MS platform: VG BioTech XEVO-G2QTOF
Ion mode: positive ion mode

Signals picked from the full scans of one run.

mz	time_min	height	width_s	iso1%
191.960	11.76	1.8e2	10	-
275.129	11.76	1.5e2	5	-
254.159	11.77	3.4e2	4	-
231.101	11.77	2.0e2	8	-
233.085	11.77	2.0e2	5	-
112.086	11.77	1.7e2	11	-
722.485	11.77	1.6e2	7	-
354.420	11.78	3.0e2	3	-
638.413	11.78	2.5e2	8	-
457.322	11.78	2.1e2	3	-
102.077	11.78	1.7e2	7	-
86.078	11.78	1.5e2	9	-
187.124	11.79	1.9e2	2	-
142.124	11.79	1.6e2	3	-
231.098	11.79	3.0e2	4	-
122.924	11.79	2.6e2	12	-
189.960	11.79	2.4e2	9	-
321.142	11.79	2.3e2	6	-
897.587	11.79	2.2e2	4	51
88.079	11.79	1.4e2	3	-
633.438	11.80	2.3e2	3	-
236.966	11.80	1.9e2	4	-
170.100	11.80	1.9e2	2	-
637.394	11.81	3.1e2	5	-
381.156	11.81	1.8e2	4	-
142.099	11.81	1.8e2	5	-
853.597	11.81	1.4e2	3	-
419.309	11.82	1.7e2	3	-
365.166	11.83	2.7e2	7	-
182.189	11.83	2.5e2	19	-
422.310	11.83	1.4e2	4	-
206.887	11.83	1.4e2	6	-
207.158	11.83	2.7e2	6	-
275.124	11.83	2.4e2	6	-
338.346	11.83	1.9e2	4	-
246.118	11.83	1.5e2	10	-
765.494	11.84	2.1e2	6	-
677.468	11.84	1.8e2	12	-
363.154	11.85	2.5e2	6	-
142.121	11.85	1.7e2	5	-
